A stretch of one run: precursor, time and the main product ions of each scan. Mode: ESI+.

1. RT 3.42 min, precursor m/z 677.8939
(676.3876,11)
(675.8865,31)
(675.3864,63)
(674.8843,100)
(674.3546,19)
(667.8841,4)
(667.3701,7)
(666.8699,22)
(666.3730,20)
(571.3313,4)
(569.3126,5)
(525.2848,4)
(482.2583,4)
(481.2607,6)
(477.2278,3)
(463.2566,4)
(437.2322,9)
(393.2063,10)
(365.1335,7)
(351.2165,6)
(349.1835,7)
(337.1023,4)
(335.1797,4)
(305.1562,7)
(261.1217,4)
(217.1026,3)
(177.1085,3)
(133.0847,17)

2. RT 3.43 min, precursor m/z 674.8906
(674.8845,100)
(672.9095,56)
(672.4097,80)
(667.3833,5)
(666.8770,12)
(666.3766,17)
(665.4099,4)
(664.9016,9)
(664.3953,15)
(663.8927,19)
(655.3864,6)
(636.3252,3)
(526.2837,4)
(481.2638,6)
(437.2349,10)
(394.2094,5)
(393.2062,7)
(349.1823,6)
(327.2012,5)
(305.1582,8)
(181.0479,4)
(177.1114,4)
(155.0714,4)
(133.0862,13)
(131.0686,5)
(125.0602,4)
(111.0457,4)
(89.0583,3)

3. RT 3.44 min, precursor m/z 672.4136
(672.4113,100)
(669.3573,4)
(667.3772,7)
(666.8729,6)
(666.3728,14)
(664.8917,9)
(664.3938,20)
(663.8937,17)
(525.2909,9)
(521.2582,5)
(481.2642,9)
(463.2576,4)
(437.2337,15)
(394.2056,4)
(393.2100,5)
(375.1964,4)
(349.1874,9)
(331.1708,5)
(313.0891,4)
(305.1515,6)
(287.1504,5)
(261.1283,8)
(239.1507,5)
(217.0995,6)
(177.1111,5)
(137.0585,7)
(133.0844,21)
(111.0410,4)

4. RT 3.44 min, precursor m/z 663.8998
(663.8953,100)
(662.3672,8)
(661.8299,3)
(656.8872,4)
(656.3870,11)
(655.8794,5)
(655.3866,16)
(618.8632,4)
(609.3053,4)
(565.2020,3)
(481.2484,5)
(441.1478,5)
(437.2429,6)
(423.0799,4)
(399.0857,4)
(393.2032,8)
(363.1809,5)
(339.1756,4)
(337.1058,5)
(323.1427,7)
(305.1544,6)
(283.1734,5)
(261.1267,4)
(177.1108,10)
(135.0690,4)
(133.0844,17)
(113.0587,6)
(89.0589,3)

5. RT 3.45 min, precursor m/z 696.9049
(696.8995,100)
(694.9238,46)
(694.4225,65)
(689.3872,4)
(688.8844,7)
(688.3896,17)
(686.9073,8)
(686.4102,15)
(685.9098,17)
(677.8923,4)
(677.3970,4)
(569.3225,3)
(525.2928,6)
(481.2614,4)
(437.2300,5)
(419.2296,3)
(394.2083,3)
(349.1788,3)
(331.1686,5)
(305.1556,4)
(287.1483,4)
(261.1284,3)
(239.1509,3)
(195.1231,3)
(177.1123,4)
(137.0598,5)
(134.0879,3)
(133.0853,17)

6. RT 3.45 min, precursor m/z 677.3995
(677.3896,100)
(675.8864,8)
(675.3837,17)
(674.8854,20)
(674.3622,7)
(673.9102,3)
(666.8773,8)
(666.3729,6)
(624.8666,3)
(602.3444,3)
(551.3041,3)
(525.2870,3)
(492.7776,3)
(482.2658,3)
(365.1321,7)
(343.1014,4)
(338.1069,3)
(337.0992,4)
(327.2002,3)
(305.1530,3)
(261.1308,3)
(199.0941,3)
(177.1121,3)
(157.0882,4)
(155.0681,3)
(134.0885,3)
(133.0848,14)
(111.0423,3)

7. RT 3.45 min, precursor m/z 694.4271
(694.4214,100)
(689.3866,9)
(688.8954,17)
(688.3847,13)
(686.9089,10)
(686.4105,24)
(685.9115,24)
(526.2864,4)
(525.2945,7)
(482.2684,4)
(481.2601,8)
(437.2314,8)
(420.2218,4)
(394.2126,4)
(393.2100,11)
(350.1941,4)
(349.1800,7)
(335.1741,4)
(306.1544,4)
(287.1516,5)
(240.1447,4)
(217.1021,6)
(199.0968,6)
(177.1086,8)
(133.0843,21)
(111.0429,5)
(99.0409,4)
(95.0470,4)

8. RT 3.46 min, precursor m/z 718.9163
(718.9104,100)
(716.9352,60)
(716.8451,9)
(716.4337,59)
(710.8817,11)
(710.3975,20)
(708.9168,8)
(708.4377,10)
(707.9238,18)
(699.9033,11)
(613.3239,8)
(525.2828,8)
(507.2722,9)
(481.2664,13)
(438.2314,9)
(437.2343,9)
(393.2049,8)
(375.2029,16)
(349.1792,7)
(343.1052,11)
(331.1651,9)
(327.2021,11)
(325.0931,11)
(305.1607,9)
(243.1216,10)
(181.0485,22)
(133.0861,31)
(110.0687,10)

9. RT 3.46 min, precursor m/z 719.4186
(719.4107,100)
(717.4299,34)
(716.9377,55)
(716.4397,96)
(710.8972,13)
(710.3837,19)
(708.9186,15)
(707.9114,17)
(674.2589,12)
(673.2561,19)
(624.3635,14)
(525.2864,28)
(481.2632,14)
(403.1548,13)
(393.2111,21)
(349.1757,11)
(343.1068,12)
(327.1946,12)
(325.0926,13)
(283.1715,15)
(245.1337,12)
(239.1431,13)
(199.0556,14)
(182.0522,12)
(181.0500,28)
(177.1124,17)
(133.0851,49)
(111.0397,13)

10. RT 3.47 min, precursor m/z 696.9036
(696.8986,100)
(694.9251,51)
(694.4213,64)
(689.3862,4)
(688.8832,6)
(688.3886,8)
(687.4202,4)
(686.9175,4)
(686.4161,16)
(685.9070,14)
(677.8981,3)
(569.3127,4)
(525.2858,4)
(481.2536,4)
(438.2333,3)
(437.2340,10)
(393.2105,5)
(375.1991,3)
(350.1854,3)
(305.1563,5)
(283.1763,5)
(221.1361,3)
(195.1217,3)
(177.1085,5)
(155.0686,4)
(137.0625,3)
(134.0888,3)
(133.0849,15)

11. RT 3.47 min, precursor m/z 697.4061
(697.3975,100)
(695.4248,39)
(694.9222,55)
(694.4221,88)
(689.3866,6)
(688.8839,12)
(688.3895,13)
(686.4105,14)
(685.9076,21)
(677.3928,8)
(591.2814,6)
(526.2827,6)
(525.2834,8)
(482.2635,7)
(481.2605,16)
(437.2318,11)
(375.2010,6)
(365.1353,5)
(349.1831,9)
(327.1908,6)
(305.1562,8)
(287.1522,5)
(283.1718,5)
(245.1367,5)
(243.1241,6)
(177.1114,8)
(133.0841,21)
(111.0475,5)

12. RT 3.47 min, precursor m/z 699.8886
(699.8845,94)
(697.8999,36)
(697.3994,72)
(697.3005,6)
(697.2433,11)
(696.8968,100)
(696.3655,13)
(695.9192,9)
(689.8974,8)
(689.3895,8)
(688.8909,11)
(688.3909,7)
(570.3164,7)
(569.3188,11)
(525.2849,20)
(521.2445,6)
(481.2592,11)
(437.2311,12)
(393.2067,6)
(349.1802,9)
(343.0989,6)
(261.1304,9)
(221.1407,6)
(181.0499,14)
(177.1082,13)
(173.0795,8)
(137.0578,8)
(133.0852,18)

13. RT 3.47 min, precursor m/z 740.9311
(740.9214,100)
(738.9460,34)
(738.8516,5)
(738.4451,100)
(732.8971,8)
(732.4110,11)
(730.9370,7)
(730.4435,7)
(729.9278,15)
(703.3876,5)
(699.3736,8)
(613.3437,7)
(569.3078,5)
(525.2868,7)
(481.2593,19)
(437.2307,6)
(393.2146,6)
(349.1782,9)
(313.1027,5)
(305.1554,5)
(301.1246,5)
(261.1231,6)
(225.1081,6)
(177.1092,19)
(155.0699,8)
(134.0868,7)
(133.0831,22)
(131.0638,5)

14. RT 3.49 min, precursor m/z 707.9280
(707.9196,100)
(699.9126,5)
(699.4037,10)
(635.8381,4)
(481.2716,3)
(437.2356,9)
(419.2276,4)
(393.2038,5)
(367.2041,4)
(366.1305,7)
(365.1350,11)
(344.2322,4)
(332.1815,5)
(327.1962,4)
(283.1725,3)
(269.1400,4)
(263.1720,4)
(261.1393,3)
(221.1364,5)
(179.1124,4)
(177.1099,7)
(175.0981,7)
(173.0710,4)
(137.0589,5)
(134.0892,4)
(133.0844,14)
(95.0515,4)
(91.0492,3)

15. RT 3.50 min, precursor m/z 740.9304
(740.9251,100)
(738.9492,96)
(738.4466,86)
(733.4249,11)
(732.3958,11)
(730.4305,16)
(729.9282,19)
(608.9709,9)
(567.2191,9)
(559.2874,8)
(525.2798,13)
(522.2368,12)
(481.2534,9)
(433.1952,9)
(427.1295,10)
(425.2538,8)
(397.1873,9)
(375.1982,14)
(349.1850,12)
(331.1689,11)
(287.1408,8)
(283.1736,12)
(243.1200,11)
(239.1554,8)
(177.1140,9)
(155.0661,12)
(134.0879,8)
(133.0856,37)

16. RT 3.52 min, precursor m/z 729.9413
(729.9343,100)
(728.3829,4)
(727.8864,3)
(722.4123,4)
(721.9356,8)
(721.4228,6)
(668.6212,4)
(637.1523,3)
(632.8887,3)
(621.3727,4)
(613.3345,3)
(569.3133,5)
(486.4909,4)
(419.2156,3)
(412.2150,3)
(393.2126,3)
(349.1745,5)
(343.1052,6)
(300.2077,4)
(283.1670,4)
(261.1369,5)
(239.1484,4)
(238.1400,4)
(221.1348,7)
(193.0500,3)
(181.0459,5)
(151.0978,3)
(133.0862,20)

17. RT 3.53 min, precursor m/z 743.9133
(743.9127,96)
(742.0748,4)
(741.9247,45)
(741.4283,68)
(740.9238,100)
(740.3967,8)
(739.9268,5)
(733.4067,4)
(732.9081,11)
(732.4116,16)
(657.3649,4)
(570.3130,5)
(526.2833,6)
(525.2843,4)
(482.2682,6)
(481.2625,10)
(451.1590,4)
(438.2464,4)
(437.2312,12)
(393.2048,4)
(351.1798,5)
(350.1850,5)
(349.1796,8)
(305.1560,5)
(287.1482,4)
(261.1276,5)
(133.0855,10)
(131.0679,5)

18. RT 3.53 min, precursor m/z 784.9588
(784.9507,100)
(782.9765,77)
(782.4754,88)
(782.3568,10)
(776.9423,8)
(774.4797,7)
(604.3046,8)
(569.3177,20)
(525.2819,7)
(505.2576,10)
(482.9806,7)
(481.2618,10)
(442.0250,7)
(437.2352,14)
(420.2260,7)
(393.2134,8)
(305.1560,8)
(287.1472,8)
(283.1731,10)
(261.1312,8)
(255.1357,7)
(197.1266,8)
(189.1137,9)
(177.1143,10)
(175.0961,11)
(166.0888,8)
(133.0861,26)
(111.0440,11)

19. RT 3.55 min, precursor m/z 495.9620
(495.9573,100)
(494.2763,23)
(493.9302,21)
(493.3004,14)
(492.9645,11)
(481.2670,10)
(459.2837,10)
(415.2530,23)
(393.1994,11)
(387.2280,16)
(378.8931,10)
(371.2247,16)
(363.8860,10)
(360.2038,13)
(357.8770,15)
(353.2264,12)
(327.2082,20)
(313.8493,27)
(307.1824,15)
(294.1724,12)
(283.1760,17)
(239.1446,18)
(221.1357,12)
(199.0996,18)
(177.1094,21)
(169.1054,10)
(133.0850,47)
(113.0590,16)

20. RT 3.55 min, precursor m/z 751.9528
(751.9501,100)
(749.9619,6)
(749.4452,6)
(748.8316,6)
(743.9386,9)
(701.3925,6)
(613.3361,6)
(591.3004,10)
(588.8483,7)
(570.3126,6)
(569.3228,7)
(551.3093,7)
(507.2771,6)
(481.2570,7)
(445.7322,5)
(437.2397,10)
(393.2083,8)
(371.2285,10)
(354.0285,6)
(349.1765,8)
(331.1762,6)
(327.2001,7)
(243.1202,8)
(233.1322,10)
(177.1110,8)
(177.0855,6)
(151.0980,6)
(133.0839,26)

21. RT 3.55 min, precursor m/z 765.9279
(765.9218,100)
(763.9412,39)
(763.4426,75)
(762.9377,80)
(762.4072,9)
(761.9589,4)
(761.4554,7)
(754.9219,6)
(754.4332,11)
(723.3745,4)
(672.1738,3)
(637.3410,3)
(613.3383,4)
(569.3150,7)
(525.2842,5)
(503.2789,5)
(481.2649,7)
(438.2298,6)
(437.2308,4)
(423.2435,4)
(393.2034,5)
(349.1832,5)
(343.1021,4)
(261.1366,3)
(207.0635,4)
(177.1140,9)
(175.1015,4)
(133.0854,10)

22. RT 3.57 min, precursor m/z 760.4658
(760.4647,100)
(757.2585,14)
(756.4266,18)
(753.4412,20)
(752.4366,16)
(713.3892,17)
(713.3467,17)
(613.3411,15)
(525.2863,21)
(449.2521,16)
(437.2385,23)
(401.1618,30)
(383.1453,15)
(377.2288,19)
(343.1014,59)
(327.1994,21)
(283.1667,17)
(239.1453,17)
(221.1348,15)
(217.0862,30)
(205.0839,16)
(199.1456,14)
(199.0589,24)
(181.0482,55)
(177.1107,16)
(175.1001,21)
(135.0728,14)
(133.0835,47)

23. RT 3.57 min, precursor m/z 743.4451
(741.9271,62)
(740.9215,100)
(712.1152,36)
(633.2241,33)
(546.3020,33)
(524.6250,32)
(517.1600,39)
(489.2357,36)
(459.9300,35)
(447.2191,33)
(439.7789,35)
(383.1663,31)
(351.1201,32)
(349.1781,31)
(327.0992,40)
(309.1122,35)
(299.8496,40)
(287.1458,35)
(260.0849,33)
(258.1327,31)
(209.1168,42)
(199.0546,32)
(195.1136,32)
(181.0506,33)
(177.1125,61)
(167.1075,31)
(137.0579,31)
(113.0580,33)

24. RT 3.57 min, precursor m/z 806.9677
(806.9589,100)
(805.3089,14)
(804.9900,46)
(804.4886,75)
(804.2823,9)
(798.4488,11)
(796.9622,9)
(795.9669,11)
(773.9323,13)
(613.3510,18)
(578.6978,9)
(525.2930,25)
(472.8492,10)
(471.1474,9)
(465.2494,9)
(437.2292,10)
(433.2268,9)
(375.1981,12)
(360.7258,9)
(349.1879,16)
(316.2064,9)
(280.1843,9)
(211.1686,11)
(206.1060,9)
(177.1131,11)
(133.0871,25)
(131.0679,8)
(113.0601,9)

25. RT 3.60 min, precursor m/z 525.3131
(525.3099,100)
(523.6319,14)
(523.2964,11)
(522.3251,11)
(521.9792,12)
(517.3129,10)
(516.9869,13)
(511.3008,8)
(510.9621,9)
(459.2790,19)
(446.2653,8)
(420.9601,9)
(415.2520,9)
(394.8866,8)
(387.2232,14)
(371.2280,14)
(357.8738,8)
(342.1956,11)
(331.1723,13)
(327.1974,12)
(283.1728,14)
(263.1447,10)
(232.1375,8)
(221.1350,26)
(219.1192,8)
(177.1117,16)
(133.0856,35)
(131.0708,12)

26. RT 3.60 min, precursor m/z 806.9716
(806.9636,100)
(804.9911,48)
(804.4888,61)
(798.9578,5)
(798.4419,6)
(796.4858,4)
(795.9735,6)
(653.3323,5)
(569.3146,11)
(525.2902,7)
(506.9529,4)
(481.2581,6)
(463.2498,5)
(437.2319,6)
(393.2033,11)
(389.1968,6)
(376.2051,5)
(372.2275,6)
(349.1882,11)
(328.2090,5)
(327.2051,8)
(283.1708,6)
(276.1490,5)
(219.1310,4)
(190.1222,4)
(177.1094,10)
(155.0661,8)
(133.0862,29)

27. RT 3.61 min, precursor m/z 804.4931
(804.4858,100)
(798.4351,12)
(795.9698,15)
(786.2936,8)
(785.3974,8)
(773.2579,7)
(613.3219,9)
(594.1882,7)
(526.2996,9)
(525.2820,10)
(482.2788,9)
(463.2495,11)
(425.2705,8)
(417.1790,8)
(391.1684,12)
(388.1048,8)
(383.1953,12)
(349.1771,8)
(285.8368,7)
(199.1388,9)
(181.0522,7)
(177.1106,24)
(155.0695,13)
(139.0764,7)
(134.0868,12)
(133.0837,22)
(119.0829,7)
(114.0644,7)

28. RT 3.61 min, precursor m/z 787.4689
(785.9554,36)
(785.4575,100)
(784.9528,80)
(784.7667,28)
(589.3114,25)
(557.0097,22)
(554.6052,28)
(526.0834,24)
(520.2535,24)
(463.1293,22)
(437.2270,39)
(404.1177,22)
(393.2065,38)
(369.2273,45)
(367.1400,30)
(366.1393,61)
(365.1290,35)
(343.0715,23)
(316.6663,22)
(305.1606,38)
(212.1089,22)
(177.1092,31)
(175.1120,22)
(175.0462,23)
(135.0959,21)
(134.0903,33)
(133.0853,64)
(117.0604,22)

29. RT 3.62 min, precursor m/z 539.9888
(539.9855,100)
(538.3137,40)
(537.3356,14)
(536.9962,18)
(536.6605,16)
(532.9650,11)
(532.6351,10)
(525.9858,10)
(507.2845,9)
(503.3042,15)
(459.2839,10)
(439.7501,9)
(415.2666,10)
(402.2315,12)
(371.2254,14)
(349.1816,10)
(331.1770,11)
(327.1985,13)
(283.1738,11)
(265.1679,9)
(239.1461,9)
(221.1360,10)
(195.1241,9)
(177.1083,27)
(133.0842,37)
(131.0701,10)
(124.0809,11)
(113.0615,13)

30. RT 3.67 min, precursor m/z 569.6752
(569.6708,100)
(568.0067,28)
(567.3116,19)
(566.3499,11)
(566.0068,14)
(563.3228,13)
(561.9875,21)
(560.3417,11)
(555.3268,17)
(540.9852,10)
(539.9886,18)
(536.3247,15)
(503.3085,14)
(459.2823,10)
(437.2372,10)
(435.1259,10)
(415.2503,10)
(393.2278,14)
(309.1822,12)
(283.1755,13)
(272.1690,10)
(225.1063,13)
(221.1405,12)
(195.1220,11)
(190.1194,10)
(178.1124,13)
(177.1130,14)
(133.0875,32)

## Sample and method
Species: Homo sapiens
Mass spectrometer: maXis
Material: skin swab
Data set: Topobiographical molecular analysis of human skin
